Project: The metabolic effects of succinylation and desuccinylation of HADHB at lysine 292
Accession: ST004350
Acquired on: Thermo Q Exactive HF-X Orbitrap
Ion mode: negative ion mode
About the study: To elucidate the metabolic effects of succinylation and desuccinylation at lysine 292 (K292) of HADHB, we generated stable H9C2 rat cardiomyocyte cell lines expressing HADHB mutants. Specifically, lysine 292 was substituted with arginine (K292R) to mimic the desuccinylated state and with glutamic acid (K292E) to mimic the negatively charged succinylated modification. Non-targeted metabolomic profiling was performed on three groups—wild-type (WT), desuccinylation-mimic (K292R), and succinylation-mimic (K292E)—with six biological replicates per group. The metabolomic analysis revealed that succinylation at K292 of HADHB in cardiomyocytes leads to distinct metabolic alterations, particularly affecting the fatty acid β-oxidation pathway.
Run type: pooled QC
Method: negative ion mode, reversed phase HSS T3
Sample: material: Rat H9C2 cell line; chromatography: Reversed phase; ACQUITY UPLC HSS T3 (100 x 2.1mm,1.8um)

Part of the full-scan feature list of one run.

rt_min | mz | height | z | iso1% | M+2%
3.67 | 106.0397 | 1.5e6 | - | - | -
3.67 | 479.1595 | 8.6e5 | - | - | -
3.67 | 278.9939 | 7.9e5 | - | - | -
3.67 | 153.0295 | 7.6e5 | - | - | -
3.67 | 226.0070 | 6.4e5 | - | - | -
3.69 | 135.0441 | 5.8e6 | 1 | 7 | -
3.69 | 225.0072 | 2.9e6 | - | - | -
3.69 | 241.1074 | 1.2e6 | - | - | -
3.69 | 217.1069 | 9.2e5 | - | - | -
3.69 | 198.9172 | 4.7e5 | - | - | -
3.70 | 562.7571 | 5.6e5 | - | - | -
3.70 | 96.9624 | 5.1e5 | - | - | -
3.71 | 372.1557 | 6.3e5 | - | - | -
3.72 | 136.0155 | 2.7e6 | - | - | -
3.72 | 445.6736 | 1.7e6 | 2 | 47 | -
3.72 | 199.1691 | 1.5e6 | - | - | -
3.72 | 892.3513 | 1.0e6 | 1 | 45 | -
3.72 | 212.8859 | 4.7e5 | - | - | -
3.72 | 184.9850 | 4.7e5 | - | - | -
3.72 | 175.0968 | 4.5e5 | - | - | -
3.74 | 187.0059 | 4.4e6 | 1 | 12 | -
3.74 | 207.0110 | 2.7e6 | - | - | -
3.74 | 501.1776 | 1.7e6 | 1 | 27 | -
3.74 | 136.0392 | 8.2e5 | - | - | -
3.74 | 119.0490 | 4.7e5 | - | - | -
3.75 | 476.1684 | 1.2e6 | - | - | -
3.76 | 631.2690 | 6.0e5 | - | - | -
3.78 | 438.1344 | 1.9e6 | 1 | 29 | -
3.78 | 500.1141 | 5.5e5 | - | - | -
3.78 | 396.1403 | 4.9e5 | - | - | -
3.78 | 188.9506 | 4.7e5 | - | - | -
3.79 | 202.0899 | 2.3e6 | 1 | 14 | -
3.79 | 146.0239 | 9.4e5 | - | - | -
3.79 | 324.0910 | 6.8e5 | - | - | -
3.79 | 627.3287 | 5.0e5 | - | - | -
3.80 | 93.0336 | 2.9e6 | - | - | -
3.80 | 513.1550 | 1.5e6 | 1 | 27 | -
3.80 | 228.0691 | 9.3e5 | - | - | -
3.81 | 255.0086 | 1.3e6 | - | - | -
3.81 | 211.0966 | 9.1e5 | - | - | -
3.81 | 155.0453 | 6.4e5 | - | - | -
3.81 | 230.9647 | 5.0e5 | - | - | -
3.81 | 181.0501 | 5.0e5 | - | - | -
3.81 | 403.5543 | 5.0e5 | - | - | -
3.82 | 204.0660 | 1.4e6 | - | - | -
3.82 | 688.9348 | 1.3e6 | 3 | 82 | -
3.82 | 177.0548 | 1.2e6 | - | - | -
3.82 | 538.1490 | 6.6e5 | 1 | 41 | -
3.82 | 367.1718 | 5.1e5 | - | - | -
3.82 | 385.6652 | 4.8e5 | - | - | -
3.82 | 136.0983 | 4.7e5 | - | - | -
3.82 | 195.8100 | 4.4e5 | - | - | -
3.84 | 181.0087 | 6.0e5 | - | - | -
3.84 | 280.9796 | 4.5e5 | - | - | -
3.85 | 106.0400 | 9.9e5 | - | - | -
3.85 | 253.2168 | 6.0e5 | - | - | -
3.85 | 375.1297 | 4.4e5 | - | - | -
3.86 | 288.1265 | 2.3e6 | - | - | -
3.86 | 688.6036 | 1.2e6 | - | - | -
3.86 | 524.9287 | 6.4e5 | - | - | -
3.86 | 236.9307 | 4.7e5 | - | - | -
3.88 | 151.0248 | 1.7e6 | - | - | -
3.88 | 408.1225 | 1.1e6 | - | - | -
3.88 | 424.1541 | 5.7e5 | - | - | -
3.88 | 456.1795 | 4.6e5 | - | - | -
3.88 | 466.0758 | 4.5e5 | - | - | -
3.89 | 123.0438 | 1.4e6 | - | - | -
3.89 | 193.0855 | 6.6e5 | - | - | -
3.90 | 200.1276 | 1.0e6 | - | - | -
3.90 | 229.1077 | 6.8e5 | - | - | -
3.90 | 141.0909 | 6.3e5 | - | - | -
3.90 | 227.1282 | 4.9e5 | - | - | -
3.90 | 236.9706 | 4.8e5 | - | - | -
3.91 | 131.0704 | 4.1e6 | - | - | -
3.91 | 375.0306 | 3.8e6 | 1 | 23 | -
3.91 | 217.0021 | 2.6e6 | - | - | -
3.91 | 155.0008 | 1.6e6 | - | - | -
3.91 | 261.1342 | 8.9e5 | - | - | -
3.91 | 451.0238 | 6.7e5 | - | - | -
3.91 | 518.2154 | 6.1e5 | - | - | -
3.91 | 215.1283 | 5.5e5 | - | - | -
3.93 | 239.0905 | 9.4e5 | - | - | -
3.93 | 154.0134 | 5.0e5 | - | - | -
3.93 | 227.0918 | 4.6e5 | - | - | -
3.94 | 356.0463 | 1.3e6 | - | - | -
3.94 | 494.1632 | 1.2e6 | - | - | -
3.94 | 201.1128 | 1.0e6 | - | - | -
3.94 | 352.9978 | 7.4e5 | - | - | -
3.94 | 432.9869 | 5.8e5 | - | - | -
3.94 | 258.1705 | 5.5e5 | - | - | -
3.94 | 175.0966 | 4.7e5 | - | - | -
3.94 | 272.0886 | 4.7e5 | - | - | -
3.95 | 343.0872 | 5.9e6 | 1 | 18 | 32
3.95 | 405.0873 | 3.7e6 | 1 | 23 | -
3.95 | 389.1153 | 2.8e6 | 1 | 22 | -
3.95 | 365.0701 | 2.8e6 | 1 | 21 | 46
3.95 | 309.1060 | 2.2e6 | - | - | -
3.95 | 233.0922 | 1.4e6 | - | - | -
3.95 | 530.1249 | 1.2e6 | - | - | -
3.95 | 350.1124 | 1.1e6 | - | - | -
